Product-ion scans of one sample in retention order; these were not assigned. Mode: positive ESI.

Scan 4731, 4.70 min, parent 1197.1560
751.0879=78
876.0941=431
938.6012=131
1001.0955=999
1001.6025=63
1063.6185=77
1064.1089=60
1126.1150=132

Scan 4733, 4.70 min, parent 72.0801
42.0370=999
55.0584=237
56.0523=470
57.0616=555

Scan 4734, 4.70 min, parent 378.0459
126.0229=999
128.0184=565

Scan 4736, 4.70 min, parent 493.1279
72.0841=102
118.0890=999
126.0244=322
243.1034=202
251.0373=174

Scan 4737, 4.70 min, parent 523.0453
118.0844=73
126.0229=52
148.0056=999
251.0373=48
273.0201=572
398.0153=131

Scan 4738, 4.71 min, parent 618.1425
118.0860=132
126.0260=120
148.0056=49
243.1012=581
251.0373=999
273.0201=49
376.0446=205

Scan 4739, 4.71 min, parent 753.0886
126.0276=59
243.1012=118
251.0351=623
253.0273=181
376.0501=774
377.0481=59
378.0448=751
501.0661=502
503.0561=999
509.2495=59
534.2461=148
535.2568=279
628.0658=90
735.3236=385

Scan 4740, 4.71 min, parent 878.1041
251.0351=58
376.0419=134
378.0393=96
501.0630=321
502.0701=49
503.0593=619
535.2568=69
626.0635=291
627.0625=79
628.0658=999
735.3046=106
753.0765=145
753.3002=146

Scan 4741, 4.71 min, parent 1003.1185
126.0260=83
251.0373=83
501.0567=207
503.0624=207
626.0565=287
627.0695=83
628.0764=999
750.8106=83
751.0879=165
751.5771=83
752.1011=83
753.0765=782
876.0775=83
878.0876=262

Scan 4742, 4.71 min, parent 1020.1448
626.0670=71
628.0693=73
751.0802=152
752.0857=124
753.0803=554
815.5882=67
876.0858=153
878.0876=999
1003.1107=161

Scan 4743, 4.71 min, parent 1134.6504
501.0630=98
626.0881=98
627.0555=98
628.0693=146
690.5804=98
751.0764=195
753.0803=612
815.5922=195
832.5713=146
876.0858=301
877.0802=146
878.0876=999
939.1007=146
1003.1107=243

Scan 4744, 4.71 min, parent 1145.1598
753.0765=64
876.1066=120
878.0918=319
938.6227=47
1001.0911=162
1002.1229=57
1003.1018=999
1128.1154=145

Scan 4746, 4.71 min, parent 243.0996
72.0841=999
118.0905=159

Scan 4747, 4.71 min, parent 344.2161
72.0841=999
98.9860=352
100.1147=411
112.0865=125
114.0934=241
118.0921=156
163.9682=426
182.1204=516
200.1265=125
209.1743=125
210.1469=353
223.9941=125
227.1769=366
281.1838=125

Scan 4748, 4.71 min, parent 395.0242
126.0244=999
128.0168=304
253.0340=53
288.9803=151

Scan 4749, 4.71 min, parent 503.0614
118.0905=77
126.0213=999
128.0184=225
216.0982=77
251.0373=624
252.0380=77
253.0340=552
355.2511=77
395.2306=155
486.3351=77

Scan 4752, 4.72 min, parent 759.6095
117.0939=333
119.0898=285
126.0307=333
141.0692=285
147.0719=285
243.0990=333
251.0396=999
281.0542=666
376.0364=333
504.0747=333
626.0952=333
642.3635=333
697.3994=333
751.0764=666

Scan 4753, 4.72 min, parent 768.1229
126.0276=54
251.0351=178
376.0474=278
501.0535=999
626.0706=244

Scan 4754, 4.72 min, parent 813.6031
242.0594=248
243.0508=124
244.0640=248
251.0418=372
376.0501=248
458.5368=124
501.0630=999
523.0508=124
562.9648=124
626.0706=372
645.0233=248
696.3681=124
750.2755=124
768.3704=248

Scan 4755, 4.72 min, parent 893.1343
251.0396=82
501.0661=173
626.0740=999
688.5914=41
751.0802=468
813.3984=41
876.1149=61

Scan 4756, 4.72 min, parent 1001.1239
251.0396=49
376.0392=49
501.0661=98
625.7506=49
626.0706=713
626.3624=49
688.5803=98
751.0879=999
751.4268=49
768.1874=98
813.5988=98
814.0558=49
876.0816=245
876.3603=49

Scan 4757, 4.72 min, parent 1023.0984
751.0648=74
773.0597=999

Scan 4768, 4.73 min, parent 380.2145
210.1490=46
266.1812=955
380.2118=999

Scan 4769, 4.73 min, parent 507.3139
266.1857=13
380.2118=21
507.3106=999

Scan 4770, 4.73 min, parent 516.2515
128.0391=57
202.0614=167
408.1464=57
471.2288=57
472.2604=297
507.3074=999

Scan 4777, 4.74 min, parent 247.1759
70.0677=371
112.0893=180
118.0873=999
130.0984=232

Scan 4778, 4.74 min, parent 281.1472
56.9660=11
70.0665=23
73.0489=11
98.9845=11
100.9784=11
112.0878=17
118.0904=84
130.0984=28
137.0868=11
150.0348=11
151.0296=17
152.0555=11
265.0152=36
281.1458=999

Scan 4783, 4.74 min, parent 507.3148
114.0933=187
210.1487=340
242.1400=187
244.2021=187
336.2251=187
337.2075=595
340.2490=187
341.2373=415
354.2370=234
355.2242=234
358.2632=234
467.3226=374
468.3013=876
485.3340=999

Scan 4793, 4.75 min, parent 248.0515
56.0512=45
85.0313=480
104.0760=51
118.0904=64
127.0344=999

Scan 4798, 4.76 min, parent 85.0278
41.0443=200
41.9150=171
42.0370=999
43.0406=200
44.0178=400
45.0003=171
45.9898=171
46.9728=171
50.0178=200
67.0208=400

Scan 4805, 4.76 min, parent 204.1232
60.0834=50
85.0313=999

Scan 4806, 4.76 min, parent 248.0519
60.0834=41
85.0313=999
127.0328=308

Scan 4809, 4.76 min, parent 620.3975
102.0956=12
118.0873=12
243.0987=12
251.0370=24
253.0270=24
337.1998=12
355.2242=24
503.2383=12
563.3676=12
580.4221=12
581.3873=24
585.3210=12
598.4216=67
620.3936=999

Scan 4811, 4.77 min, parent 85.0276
40.0324=171
41.0488=171
42.0379=999
43.0470=400
44.0635=171
45.0022=171
67.0208=400
77.0402=171

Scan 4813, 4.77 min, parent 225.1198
58.0680=999
59.0757=275
60.0812=66
73.0296=50
84.0829=66
100.0752=186
118.0889=66
162.1109=89

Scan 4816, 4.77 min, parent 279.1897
57.0721=91
58.0680=92
98.9775=384
118.0889=173
149.0261=592
162.1127=199
196.0953=116
201.0477=76
241.1570=999

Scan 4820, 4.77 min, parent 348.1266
72.0828=200
85.0119=200
98.9887=400
114.0978=200
118.0934=200
128.0469=200
147.0803=200
147.9883=200
151.0607=200
167.9671=200
178.1107=200
204.1279=200
208.0111=200
348.1248=999

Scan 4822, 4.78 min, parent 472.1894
114.0948=78
118.0873=78
144.1062=78
209.9675=78
214.0947=78
237.1605=155
266.2130=155
298.1094=155
347.0638=78
351.2388=78
391.1285=78
413.1521=78
455.3432=233
472.1866=999

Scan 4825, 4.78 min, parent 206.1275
58.0680=60
59.0747=42
60.0812=109
85.0314=999
86.0334=401
87.0348=724
144.1030=49
162.1110=130

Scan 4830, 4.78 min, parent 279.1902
57.0722=132
98.9776=675
118.0874=194
149.0245=999
162.1128=392
201.0479=137

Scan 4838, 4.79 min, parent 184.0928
53.0049=60
56.0544=60
82.0657=310
83.0002=999
97.0272=90
101.0109=197
111.0045=640
126.0401=90
137.0228=120
138.0280=246
144.1030=150
151.0643=90
168.0619=120
169.0708=196

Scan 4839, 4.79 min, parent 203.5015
60.0834=49
85.0314=999

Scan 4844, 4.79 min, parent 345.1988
53.0029=44
70.0677=87
97.0259=174
112.0864=131
114.0949=174
130.1017=87
138.9309=174
151.0608=131
162.1110=416
163.9681=87
166.0893=131
169.0672=87
184.0960=999
196.1289=87

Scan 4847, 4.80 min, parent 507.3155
140.0695=15
345.0146=15
346.0020=15
475.3251=195
507.3104=999

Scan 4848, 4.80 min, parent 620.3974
202.0673=23
243.1252=23
297.1278=23
345.9889=23
378.0473=23
459.1748=23
507.3040=512
509.5252=23
549.2947=23
602.1714=23
602.3128=47
620.3905=999

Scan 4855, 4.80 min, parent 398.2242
96.0812=57
140.0693=420
148.0053=999
273.0078=240
281.1360=57
363.1335=57

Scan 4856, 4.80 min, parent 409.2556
70.0688=56
148.0053=84
158.0959=84
164.1100=112
175.1169=613
207.1484=740
217.1463=84
235.1455=999
239.1489=84
265.1522=84
331.2137=84
349.2240=112
391.2532=84
392.2211=254

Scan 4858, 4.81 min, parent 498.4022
84.0828=65
87.0451=43
229.1292=43
260.1986=65
356.2283=43
373.2640=43
381.2118=43
435.3327=289
453.3418=999
488.3163=65

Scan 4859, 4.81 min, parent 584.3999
70.0688=50
133.0869=50
177.1142=50
196.1384=50
337.2149=50
341.2084=50
354.2393=161
435.3239=74
439.3441=50
453.3478=141
549.3597=74
566.3796=219
567.3733=99
584.3995=999

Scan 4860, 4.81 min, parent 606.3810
118.0918=200
137.1180=200
184.0767=200
191.0878=400
354.2287=200
423.1862=200
462.2355=200
489.2577=200
492.3616=200
549.3630=400
566.3763=400
567.3599=200
582.5767=200
584.3927=999

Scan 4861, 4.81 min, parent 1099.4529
489.2763=201
606.2048=201
606.3744=999
827.2864=201
848.9535=201
863.6419=172
866.4938=172
893.3757=172
915.1165=172
923.1772=172
926.2368=172
940.7099=172
942.6547=172
1095.9529=201

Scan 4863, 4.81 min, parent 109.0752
53.0437=171
54.0359=171
55.0582=200
65.0442=171
67.0449=400
68.0567=200
77.0376=171
80.0589=200
81.0515=599
82.0503=200
94.0548=200
109.0791=999

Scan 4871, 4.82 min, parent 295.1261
84.0441=132
95.0687=132
98.0583=397
101.0249=132
112.0743=397
126.0194=132
127.0279=132
128.0340=132
138.0641=132
163.0981=265
165.0764=265
167.0775=662
169.9872=397
295.1299=999

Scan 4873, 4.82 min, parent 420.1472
85.1038=49
147.0801=74
161.1317=49
162.1161=74
169.9890=167
207.1585=74
235.1412=98
244.0723=123
246.1403=74
294.9923=98
392.2267=98
402.1462=123
409.2449=460
420.1448=999

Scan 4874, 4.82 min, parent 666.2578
162.1197=87
169.9909=87
202.0730=87
244.0701=87
294.9971=87
333.1115=87
402.1519=87
414.0062=87
415.9901=262
420.1448=999
443.1579=87
461.1666=175
486.0583=87
541.2446=87

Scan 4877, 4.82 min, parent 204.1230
85.0313=999

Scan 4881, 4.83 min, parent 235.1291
58.0680=97
84.0841=49
102.0941=999
118.0888=390
162.1090=47

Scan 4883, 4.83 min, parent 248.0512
58.0690=42
100.0794=160
118.0873=147
119.0911=45
127.0327=999

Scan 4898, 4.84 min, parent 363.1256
118.0873=16
196.1345=8
217.0677=170
234.1876=14
246.1514=8
259.0779=50
281.1904=8
345.1107=8
363.1257=999

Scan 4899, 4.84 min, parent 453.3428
100.1117=23
209.1618=105
210.1506=78
217.0760=23
226.1864=47
326.2735=52
336.2274=70
363.1257=141
435.3299=411
453.3360=999

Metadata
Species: Haliotis discus hannai
Instrument: ABI Sciex 5600 TripleTOF
Treatment: 31 °C acute heat for 3 hours
Acclimation: 30 °C for 62 days
Method: positive ion mode, HILIC
Material: hepatopancreas
This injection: heat exposure: group H exposure to 31°C for 3hours; chromatography: HILIC; Acquity UPLC BEH Amide (100 x 2.1mm, 1.7µm)
Dataset: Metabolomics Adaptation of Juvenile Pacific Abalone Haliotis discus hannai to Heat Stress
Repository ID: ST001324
